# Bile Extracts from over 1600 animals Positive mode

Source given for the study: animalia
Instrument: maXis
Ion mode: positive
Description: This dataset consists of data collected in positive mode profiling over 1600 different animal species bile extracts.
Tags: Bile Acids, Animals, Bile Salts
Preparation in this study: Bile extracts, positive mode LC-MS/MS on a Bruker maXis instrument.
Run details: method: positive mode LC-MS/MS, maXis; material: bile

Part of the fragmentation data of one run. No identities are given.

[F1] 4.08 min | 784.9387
{540.2736, 10%}
{539.2816, 35%}
{538.2811, 100%}
{521.2778, 7%}
{520.2699, 24%}
{516.2986, 7%}
{502.2564, 11%}
{499.2861, 5%}
{498.2895, 20%}
{481.2798, 10%}
{480.2773, 36%}
{464.2648, 9%}
{463.2708, 30%}
{462.2652, 97%}
{413.2638, 7%}
{395.2572, 4%}
{338.2539, 6%}
{337.2481, 13%}

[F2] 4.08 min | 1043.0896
{1034.5872, 6%}
{1033.5946, 18%}
{1033.5242, 7%}
{1032.6007, 40%}
{1031.5986, 60%}
{540.2803, 13%}
{539.2823, 33%}
{538.2792, 100%}
{533.3205, 6%}
{520.2699, 8%}
{517.3016, 18%}
{516.2993, 55%}
{500.2909, 7%}
{499.2899, 28%}
{498.2863, 81%}
{482.2729, 7%}
{481.2768, 22%}
{480.2770, 76%}
{464.2678, 9%}
{463.2708, 23%}
{462.2661, 77%}
{337.2531, 6%}

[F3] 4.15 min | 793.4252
{554.2503, 8%}
{539.2841, 6%}
{538.2814, 18%}
{520.2687, 6%}
{518.2216, 8%}
{516.2984, 7%}
{501.2209, 5%}
{500.2071, 14%}
{499.2893, 5%}
{498.2877, 19%}
{481.2788, 12%}
{480.2777, 37%}
{464.2642, 13%}
{463.2682, 27%}
{462.2656, 100%}
{462.1579, 5%}
{338.2474, 5%}
{337.2509, 18%}
{319.2431, 4%}
{184.0764, 5%}

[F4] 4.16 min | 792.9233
{554.2404, 7%}
{539.2858, 9%}
{538.2822, 18%}
{520.2642, 5%}
{518.2245, 4%}
{500.2126, 9%}
{499.2822, 5%}
{498.2914, 13%}
{481.2774, 7%}
{480.2781, 27%}
{464.2644, 9%}
{463.2674, 30%}
{462.2671, 100%}
{338.2542, 5%}
{337.2526, 20%}
{319.2436, 5%}

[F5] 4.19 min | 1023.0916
{1015.5665, 5%}
{1014.5908, 15%}
{1013.5894, 17%}
{517.3091, 16%}
{516.2968, 62%}
{500.2820, 10%}
{499.2920, 22%}
{498.2862, 81%}
{498.1974, 7%}
{482.2702, 8%}
{481.2805, 32%}
{480.2734, 95%}
{480.1853, 9%}
{464.2668, 11%}
{463.2661, 33%}
{463.1980, 5%}
{462.2656, 100%}

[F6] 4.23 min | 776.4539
{516.2982, 10%}
{499.2920, 8%}
{498.2870, 26%}
{481.2808, 14%}
{480.2753, 40%}
{464.2666, 10%}
{463.2692, 31%}
{462.2661, 100%}
{338.2552, 5%}
{337.2518, 17%}

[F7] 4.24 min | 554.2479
{554.2451, 100%}
{538.2241, 2%}
{537.2325, 5%}
{536.2225, 11%}
{534.3198, 2%}
{518.2253, 3%}
{518.1799, 2%}
{502.2564, 2%}
{500.2073, 3%}
{484.2397, 2%}
{258.1078, 2%}
{193.1225, 2%}
{185.0654, 2%}
{184.0746, 38%}
{184.0386, 4%}
{148.0078, 2%}
{104.1075, 6%}

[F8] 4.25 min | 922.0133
{922.0174, 100%}
{790.0104, 2%}
{498.2897, 4%}
{481.2777, 3%}
{480.2680, 3%}
{480.1888, 2%}
{464.2571, 3%}
{463.2699, 4%}
{462.2670, 18%}
{462.1927, 2%}
{369.2027, 2%}
{338.2436, 2%}
{337.2542, 6%}
{241.1972, 2%}
{228.1432, 2%}
{184.0732, 9%}
{126.0292, 2%}

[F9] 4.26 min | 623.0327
{623.0319, 98%}
{558.0164, 35%}
{541.0060, 13%}
{540.0054, 100%}
{478.9884, 5%}
{477.9888, 38%}
{475.9956, 23%}
{457.9824, 7%}
{455.9859, 20%}
{415.9737, 13%}
{413.9760, 15%}
{393.9697, 23%}
{351.9595, 9%}
{331.9539, 12%}
{329.9589, 4%}
{311.9463, 4%}
{291.9374, 5%}
{290.9260, 4%}
{289.9441, 8%}
{287.9495, 5%}
{269.9364, 5%}
{125.9923, 5%}

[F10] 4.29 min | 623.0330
{623.0322, 94%}
{559.0213, 5%}
{558.0172, 34%}
{541.0110, 12%}
{540.0055, 100%}
{478.9842, 6%}
{477.9900, 40%}
{475.9934, 26%}
{457.9837, 6%}
{455.9863, 20%}
{415.9740, 15%}
{413.9778, 15%}
{393.9706, 26%}
{353.9552, 6%}
{351.9595, 9%}
{331.9540, 13%}
{329.9576, 5%}
{289.9434, 8%}
{287.9475, 5%}
{269.9395, 5%}
{184.0748, 5%}
{125.9932, 4%}

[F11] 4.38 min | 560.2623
{560.2604, 100%}
{558.2446, 7%}
{554.2427, 12%}
{554.1909, 3%}
{536.2603, 3%}
{526.2626, 3%}
{524.2353, 8%}
{522.2332, 3%}
{506.2440, 5%}
{504.2385, 3%}
{345.2835, 3%}
{343.1075, 3%}
{337.2540, 5%}
{327.2656, 5%}
{327.2362, 3%}
{309.2521, 3%}
{258.1151, 3%}
{245.1908, 3%}
{213.1682, 5%}
{199.1548, 3%}
{184.0757, 24%}
{104.1068, 3%}

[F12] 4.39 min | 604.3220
{583.1846, 6%}
{554.2560, 9%}
{554.2234, 8%}
{547.2521, 6%}
{546.2128, 9%}
{545.2496, 26%}
{545.2047, 10%}
{421.2570, 10%}
{387.1953, 6%}
{337.2516, 6%}
{293.1365, 7%}
{287.1066, 5%}
{229.1469, 5%}
{217.1615, 5%}
{205.1423, 6%}
{185.1331, 5%}
{185.0780, 10%}
{184.0755, 100%}
{182.1460, 5%}
{151.0329, 5%}
{111.0492, 7%}
{104.1096, 21%}

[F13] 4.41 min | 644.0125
{644.0142, 33%}
{642.3212, 6%}
{572.2609, 10%}
{555.2543, 14%}
{554.2395, 54%}
{480.2510, 6%}
{462.2681, 8%}
{415.3297, 7%}
{397.3130, 7%}
{353.2356, 12%}
{353.1915, 7%}
{311.2075, 6%}
{295.1764, 7%}
{293.1389, 11%}
{277.2144, 6%}
{277.1912, 7%}
{253.1953, 8%}
{195.1392, 8%}
{184.0764, 100%}
{165.1305, 6%}
{151.1136, 6%}
{104.1036, 9%}

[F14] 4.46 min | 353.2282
{353.2301, 100%}
{351.2160, 17%}
{259.1328, 6%}
{257.0770, 5%}
{235.1304, 6%}
{219.1097, 5%}
{201.1580, 5%}
{193.1586, 5%}
{191.0565, 5%}
{184.0751, 21%}
{170.1098, 5%}
{148.0847, 5%}
{142.0745, 6%}
{107.0868, 6%}
{104.1156, 7%}

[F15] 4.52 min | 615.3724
{404.3234, 6%}
{403.3157, 15%}
{386.3105, 26%}
{385.3080, 100%}
{368.3026, 7%}
{367.2978, 21%}
{350.2780, 5%}
{349.2834, 13%}
{323.2780, 7%}
{255.2109, 11%}
{253.1936, 9%}
{241.1941, 7%}
{227.1791, 6%}
{215.1803, 8%}
{213.1638, 7%}
{187.1487, 5%}
{185.0788, 11%}
{184.0735, 94%}
{159.1180, 6%}
{147.1204, 6%}
{129.0916, 6%}
{104.1091, 9%}

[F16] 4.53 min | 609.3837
{317.1920, 5%}
{316.1891, 35%}
{185.0754, 4%}
{184.0746, 100%}
{104.1094, 10%}

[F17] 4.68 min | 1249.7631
{1002.6164, 5%}
{1001.6144, 18%}
{1000.6087, 36%}
{999.6058, 55%}
{981.6041, 6%}
{502.3055, 5%}
{501.3074, 13%}
{500.3034, 53%}
{484.2982, 9%}
{483.2961, 27%}
{482.2932, 68%}
{482.2178, 7%}
{466.2846, 12%}
{465.2860, 37%}
{464.2823, 100%}

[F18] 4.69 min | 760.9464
{524.2911, 6%}
{523.2864, 16%}
{522.2840, 46%}
{505.2794, 6%}
{504.2711, 17%}
{487.2668, 7%}
{486.2656, 22%}
{482.2910, 11%}
{466.2788, 8%}
{465.2858, 25%}
{464.2813, 100%}
{462.2650, 9%}
{184.0713, 6%}

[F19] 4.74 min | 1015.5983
{538.2695, 5%}
{522.2828, 10%}
{516.3009, 12%}
{504.2774, 4%}
{499.2857, 7%}
{498.2892, 26%}
{483.2878, 4%}
{482.2908, 11%}
{481.2849, 10%}
{480.2752, 35%}
{478.2595, 5%}
{466.2833, 6%}
{465.2849, 22%}
{464.2795, 63%}
{463.2724, 31%}
{462.2652, 100%}
{338.2550, 6%}
{337.2500, 20%}
{319.2395, 5%}
{184.0741, 12%}

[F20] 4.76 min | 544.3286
{492.2964, 8%}
{491.3034, 34%}
{491.2443, 10%}
{490.2971, 100%}
{490.2104, 9%}
{382.2079, 8%}
{366.2833, 12%}
{365.2745, 27%}
{255.2078, 11%}
{255.1716, 11%}
{241.1889, 12%}
{236.0948, 22%}
{227.1788, 21%}
{213.1647, 30%}
{201.1615, 8%}
{184.0736, 51%}
{175.1512, 8%}
{171.1247, 9%}
{159.1208, 13%}
{146.1091, 10%}
{145.1025, 28%}
{126.0245, 39%}

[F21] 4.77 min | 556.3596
{556.3635, 9%}
{554.2502, 32%}
{538.2546, 4%}
{536.2360, 7%}
{518.1970, 5%}
{499.2370, 4%}
{185.0746, 7%}
{184.0734, 100%}
{104.1115, 18%}

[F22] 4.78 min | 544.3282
{538.2549, 14%}
{526.2599, 9%}
{492.2998, 8%}
{491.3029, 23%}
{490.2981, 75%}
{366.2726, 11%}
{365.2830, 29%}
{257.1945, 11%}
{255.1771, 10%}
{241.1903, 15%}
{236.0979, 11%}
{227.1796, 14%}
{213.1621, 11%}
{189.1642, 8%}
{184.0736, 100%}
{171.1216, 12%}
{159.1129, 10%}
{148.0055, 12%}
{145.1045, 12%}
{126.0275, 16%}
{104.1111, 13%}
{104.0999, 9%}

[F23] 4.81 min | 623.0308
{623.0330, 90%}
{559.0250, 6%}
{558.0173, 29%}
{541.0117, 12%}
{540.0057, 100%}
{478.9771, 6%}
{477.9893, 38%}
{475.9908, 21%}
{455.9864, 21%}
{415.9717, 14%}
{413.9760, 15%}
{395.9620, 5%}
{393.9671, 19%}
{391.9775, 5%}
{373.9677, 5%}
{353.9579, 6%}
{351.9603, 9%}
{349.9652, 5%}
{331.9515, 12%}
{291.9398, 6%}
{289.9430, 7%}
{184.0756, 15%}

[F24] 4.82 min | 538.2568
{520.2461, 5%}
{502.2346, 4%}
{484.2542, 4%}
{413.2675, 4%}
{185.0763, 7%}
{184.0744, 100%}
{148.0061, 12%}

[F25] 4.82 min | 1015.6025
{544.2661, 7%}
{522.2987, 7%}
{522.2615, 6%}
{518.3433, 8%}
{517.2936, 6%}
{516.3013, 9%}
{504.2709, 6%}
{500.2906, 10%}
{499.2914, 7%}
{498.2727, 23%}
{483.2738, 6%}
{482.2685, 17%}
{481.2844, 10%}
{481.2189, 7%}
{480.2720, 42%}
{465.2814, 19%}
{464.2809, 58%}
{463.2665, 37%}
{462.2668, 100%}
{338.2560, 6%}
{337.2444, 13%}
{184.0730, 22%}

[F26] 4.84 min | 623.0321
{623.0323, 93%}
{559.0195, 5%}
{558.0164, 32%}
{541.0067, 11%}
{540.0059, 100%}
{478.9836, 5%}
{477.9869, 39%}
{475.9907, 25%}
{457.9880, 10%}
{455.9874, 20%}
{415.9703, 16%}
{413.9742, 11%}
{395.9658, 5%}
{393.9713, 22%}
{373.9671, 5%}
{351.9620, 8%}
{333.9488, 5%}
{331.9507, 12%}
{289.9396, 8%}
{269.9364, 5%}
{184.0739, 14%}
{125.9941, 5%}

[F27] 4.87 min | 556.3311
{554.2414, 69%}
{520.3015, 23%}
{504.3116, 92%}
{503.3018, 35%}
{502.3000, 100%}
{475.3398, 38%}
{457.3283, 20%}
{395.2905, 25%}
{379.2990, 41%}
{377.2821, 57%}
{375.2492, 27%}
{349.2886, 28%}
{267.2140, 37%}
{253.1972, 39%}
{251.1773, 25%}
{250.1111, 35%}
{227.1778, 22%}
{213.1633, 23%}
{184.0756, 54%}
{159.1185, 34%}
{146.9816, 25%}
{145.1023, 29%}

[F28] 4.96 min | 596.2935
{596.2919, 100%}
{594.2740, 6%}
{580.2859, 2%}
{580.2264, 2%}
{579.2817, 4%}
{579.1985, 1%}
{578.2882, 12%}
{578.1908, 3%}
{576.2718, 2%}
{566.2947, 1%}
{560.2640, 3%}
{542.2520, 2%}
{527.3099, 2%}
{465.2235, 1%}
{381.3104, 2%}
{355.2567, 3%}
{299.0506, 1%}
{288.2093, 1%}
{185.0791, 2%}
{184.0760, 12%}
{159.1197, 1%}
{147.9986, 2%}

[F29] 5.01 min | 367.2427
{367.2456, 100%}
{334.2564, 4%}
{329.2555, 3%}
{300.1148, 3%}
{289.1863, 3%}
{285.0348, 3%}
{251.0496, 3%}
{247.0807, 3%}
{231.1361, 3%}
{215.1842, 3%}
{196.1460, 10%}
{195.0901, 4%}
{185.0802, 3%}
{184.0761, 14%}
{174.9642, 3%}
{160.0329, 3%}
{139.1174, 3%}
{119.0802, 3%}
{107.0509, 3%}

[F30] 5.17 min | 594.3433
{576.3279, 11%}
{559.3263, 7%}
{558.3157, 13%}
{552.2277, 4%}
{542.3135, 5%}
{541.3138, 14%}
{540.3118, 32%}
{534.2125, 7%}
{469.3276, 6%}
{417.3309, 5%}
{399.3252, 10%}
{385.3043, 9%}
{368.3042, 6%}
{367.2998, 51%}
{257.1914, 6%}
{184.0736, 35%}
{148.0049, 100%}
{147.1180, 4%}
{104.1079, 5%}

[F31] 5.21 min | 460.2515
{337.2400, 7%}
{335.2166, 13%}
{317.2279, 7%}
{289.1347, 8%}
{263.1703, 7%}
{253.1128, 6%}
{227.1477, 11%}
{213.1707, 9%}
{211.1506, 11%}
{209.1311, 12%}
{208.0668, 9%}
{199.1533, 14%}
{197.1223, 6%}
{185.1403, 11%}
{184.0752, 100%}
{157.1056, 24%}
{147.1197, 6%}
{131.0888, 10%}
{126.0226, 12%}
{121.0975, 8%}
{109.1037, 8%}
{104.1081, 7%}

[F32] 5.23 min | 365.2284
{365.2288, 100%}
{363.1918, 3%}
{353.1981, 6%}
{316.1617, 4%}
{266.1464, 5%}
{265.1398, 16%}
{252.1814, 3%}
{237.1612, 4%}
{229.0738, 4%}
{213.1106, 3%}
{204.1922, 4%}
{195.1022, 10%}
{193.1241, 4%}
{184.0722, 41%}
{167.1149, 5%}
{147.1081, 8%}
{139.0761, 5%}
{135.0833, 4%}
{124.0127, 4%}
{121.0696, 4%}
{109.0668, 5%}
{95.0877, 3%}

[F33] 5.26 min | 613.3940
{560.3631, 7%}
{559.3677, 22%}
{541.3492, 9%}
{402.3457, 9%}
{401.3423, 32%}
{401.3000, 6%}
{385.3225, 7%}
{384.3359, 43%}
{383.3280, 100%}
{366.3271, 6%}
{365.3229, 14%}
{255.2133, 14%}
{254.1992, 6%}
{253.1963, 11%}
{242.1976, 6%}
{227.1743, 8%}
{199.1493, 7%}
{187.1491, 6%}
{184.0746, 43%}
{159.1187, 9%}
{141.0154, 10%}
{133.1039, 8%}

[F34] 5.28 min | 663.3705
{663.3724, 13%}
{505.3542, 7%}
{489.3534, 10%}
{488.3372, 40%}
{487.3392, 100%}
{185.0780, 7%}
{184.0740, 78%}
{125.0024, 4%}
{104.1050, 5%}

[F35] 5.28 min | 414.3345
{412.2792, 7%}
{396.3273, 7%}
{395.3006, 7%}
{255.2103, 6%}
{253.1937, 7%}
{246.2062, 6%}
{230.1548, 7%}
{229.1549, 6%}
{227.1778, 12%}
{213.1649, 13%}
{201.1616, 9%}
{197.1304, 9%}
{185.0739, 13%}
{184.0743, 100%}
{163.0198, 9%}
{159.1180, 7%}
{145.0972, 8%}
{142.1204, 6%}
{140.1086, 9%}
{135.1229, 7%}
{124.9985, 8%}
{121.1037, 10%}

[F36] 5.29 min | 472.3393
{472.3383, 33%}
{470.2921, 9%}
{283.1772, 5%}
{241.1323, 5%}
{185.0731, 13%}
{184.0745, 100%}
{149.0904, 5%}
{125.0013, 5%}

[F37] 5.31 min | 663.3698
{663.3628, 8%}
{488.3390, 18%}
{487.3408, 59%}
{487.2540, 4%}
{185.0788, 7%}
{184.0748, 100%}
{125.0004, 5%}

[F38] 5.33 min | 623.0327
{623.0321, 95%}
{558.0176, 32%}
{541.0136, 13%}
{540.0069, 100%}
{477.9862, 39%}
{475.9951, 16%}
{457.9822, 7%}
{455.9837, 24%}
{415.9714, 13%}
{413.9767, 17%}
{395.9679, 6%}
{393.9709, 28%}
{373.9653, 6%}
{351.9553, 8%}
{331.9555, 10%}
{329.9570, 5%}
{311.9482, 6%}
{292.9213, 5%}
{291.9420, 7%}
{289.9471, 6%}
{269.9369, 7%}
{184.0750, 22%}

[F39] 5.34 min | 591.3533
{468.3137, 5%}
{467.2939, 12%}
{398.3099, 5%}
{397.3062, 11%}
{397.2670, 7%}
{351.2275, 4%}
{253.2038, 4%}
{185.0691, 6%}
{184.0747, 100%}
{148.0047, 9%}
{104.1094, 9%}

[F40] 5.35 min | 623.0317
{623.0325, 90%}
{558.0162, 33%}
{541.0090, 13%}
{540.0061, 100%}
{539.8902, 5%}
{478.9929, 7%}
{477.9889, 37%}
{475.9917, 24%}
{457.9865, 7%}
{455.9886, 23%}
{415.9727, 16%}
{413.9716, 14%}
{411.9812, 6%}
{395.9730, 5%}
{393.9688, 26%}
{353.9550, 6%}
{351.9613, 8%}
{349.9669, 5%}
{331.9541, 13%}
{289.9426, 8%}
{287.9483, 6%}
{184.0730, 19%}

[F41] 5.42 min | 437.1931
{437.1939, 100%}
{303.1220, 6%}
{253.2000, 4%}
{243.1732, 3%}
{185.0752, 4%}
{184.0733, 56%}
{158.0988, 2%}
{156.0812, 3%}
{137.0515, 3%}
{128.0759, 2%}
{125.0007, 3%}
{119.0896, 3%}

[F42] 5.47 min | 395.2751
{395.2724, 56%}
{195.0954, 6%}
{185.0806, 15%}
{184.0759, 100%}
{125.0012, 12%}

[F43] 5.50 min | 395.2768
{395.2784, 44%}
{357.1823, 4%}
{335.2056, 6%}
{295.1862, 6%}
{195.1006, 5%}
{190.1004, 4%}
{185.0781, 8%}
{184.0738, 100%}
{184.0349, 7%}
{138.0511, 6%}
{125.0010, 14%}
{117.0729, 4%}
{95.0906, 12%}

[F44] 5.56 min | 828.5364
{518.3125, 4%}
{517.3122, 29%}
{516.3051, 100%}
{458.2300, 23%}
{457.2311, 92%}
{184.0747, 29%}
{146.9836, 5%}
{104.1090, 33%}

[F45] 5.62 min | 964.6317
{961.5719, 4%}
{960.6199, 6%}
{545.2493, 5%}
{542.2748, 6%}
{540.2969, 12%}
{539.2922, 4%}
{538.2896, 7%}
{538.2548, 6%}
{518.2952, 5%}
{517.3081, 27%}
{516.3079, 68%}
{478.3417, 4%}
{471.3073, 7%}
{458.2338, 7%}
{457.2394, 17%}
{457.1883, 6%}
{405.2410, 4%}
{185.0813, 6%}
{184.0722, 100%}
{146.9856, 4%}
{105.1161, 8%}
{104.1021, 10%}

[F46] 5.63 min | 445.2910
{445.2901, 100%}
{409.3062, 3%}
{185.0782, 3%}
{184.0746, 63%}
{171.1157, 3%}
{137.0483, 4%}
{125.0042, 5%}

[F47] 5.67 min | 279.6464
{258.0429, 9%}
{246.9988, 5%}
{241.1059, 8%}
{240.0994, 56%}
{228.9735, 7%}
{216.9781, 17%}
{198.9755, 4%}
{190.9658, 12%}
{186.0772, 4%}
{185.0811, 8%}
{184.0740, 100%}
{181.0256, 35%}
{167.0252, 5%}
{165.0129, 4%}
{149.0111, 7%}
{131.0015, 5%}
{125.0027, 18%}
{104.1084, 18%}

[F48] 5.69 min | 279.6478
{257.1067, 6%}
{241.0979, 7%}
{240.1015, 66%}
{228.9791, 17%}
{218.9830, 6%}
{216.9739, 11%}
{193.0947, 6%}
{190.9695, 25%}
{185.0779, 9%}
{184.0756, 100%}
{183.9697, 5%}
{183.0352, 5%}
{181.0288, 26%}
{167.0124, 8%}
{151.0139, 7%}
{150.9875, 5%}
{149.0084, 13%}
{146.9965, 5%}
{136.9397, 6%}
{125.0027, 26%}
{117.0800, 5%}
{104.1080, 19%}

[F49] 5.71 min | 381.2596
{381.2583, 14%}
{184.0738, 100%}
{125.0039, 10%}

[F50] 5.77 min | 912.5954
{544.3243, 5%}
{543.3244, 31%}
{542.3206, 100%}
{484.2538, 17%}
{483.2480, 80%}
{184.0761, 36%}
{104.1088, 35%}

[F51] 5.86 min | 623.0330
{623.0316, 100%}
{559.0220, 7%}
{558.0154, 27%}
{541.0057, 11%}
{540.0059, 95%}
{477.9886, 34%}
{475.9903, 20%}
{457.9830, 7%}
{455.9850, 17%}
{415.9714, 13%}
{413.9726, 14%}
{411.9760, 6%}
{395.9672, 5%}
{393.9718, 27%}
{353.9535, 6%}
{351.9568, 10%}
{331.9568, 13%}
{309.9516, 6%}
{292.9268, 6%}
{289.9446, 6%}
{269.9402, 6%}
{184.0728, 86%}

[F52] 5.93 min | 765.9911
{748.4838, 5%}
{544.3318, 5%}
{522.3539, 5%}
{520.3198, 5%}
{519.3264, 29%}
{518.3199, 95%}
{497.3400, 6%}
{496.3378, 15%}
{460.2524, 10%}
{459.2465, 40%}
{185.0768, 4%}
{184.0743, 100%}
{104.1087, 35%}

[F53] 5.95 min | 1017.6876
{1017.6915, 9%}
{523.3566, 12%}
{522.3535, 40%}
{519.3244, 6%}
{518.3184, 15%}
{497.3405, 14%}
{496.3380, 61%}
{459.2467, 7%}
{185.0778, 6%}
{184.0743, 100%}
{104.1094, 10%}

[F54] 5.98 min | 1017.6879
{1017.6780, 5%}
{523.3528, 8%}
{522.3544, 29%}
{519.3256, 6%}
{518.3170, 14%}
{497.3398, 11%}
{496.3380, 44%}
{459.2491, 4%}
{185.0771, 6%}
{184.0743, 100%}
{104.1089, 14%}

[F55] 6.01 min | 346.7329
{228.1597, 15%}
{210.1487, 11%}
{185.0773, 5%}
{184.0744, 100%}
{154.1211, 6%}
{125.0040, 5%}

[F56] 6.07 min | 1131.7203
{1131.7271, 18%}
{632.3555, 4%}
{612.3746, 7%}
{611.3702, 24%}
{610.3708, 70%}
{544.3358, 6%}
{524.3623, 6%}
{523.3577, 30%}
{522.3533, 100%}
{504.3450, 6%}
{185.0768, 5%}
{184.0744, 87%}
{104.1084, 13%}

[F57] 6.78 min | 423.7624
{419.2547, 13%}
{410.2182, 5%}
{388.2035, 9%}
{387.2044, 61%}
{373.1825, 4%}
{370.2068, 11%}
{369.1945, 62%}
{355.1717, 5%}
{352.1851, 5%}
{351.1850, 43%}
{333.1748, 9%}
{287.1142, 12%}
{269.1047, 5%}
{248.0844, 4%}
{247.0863, 47%}
{240.1005, 6%}
{229.0762, 12%}
{185.0782, 5%}
{184.0741, 100%}
{181.0228, 5%}
{163.0182, 18%}
{125.0037, 15%}

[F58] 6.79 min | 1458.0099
{1458.0112, 30%}
{831.5682, 6%}
{830.5480, 14%}
{810.5854, 5%}
{809.5733, 21%}
{808.5715, 37%}
{790.5815, 5%}
{772.5540, 5%}
{680.4331, 5%}
{672.4321, 5%}
{652.4431, 14%}
{651.4402, 37%}
{650.4379, 100%}
{184.0747, 62%}

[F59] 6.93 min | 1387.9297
{1387.9319, 30%}
{696.4681, 9%}
{695.4686, 38%}
{694.4642, 100%}
{184.0739, 59%}

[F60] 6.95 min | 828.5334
{828.5346, 44%}
{772.4807, 5%}
{771.4750, 18%}
{770.4620, 32%}
{769.4618, 73%}
{648.4896, 5%}
{647.4779, 21%}
{646.4711, 38%}
{645.4671, 97%}
{185.0773, 6%}
{184.0738, 100%}
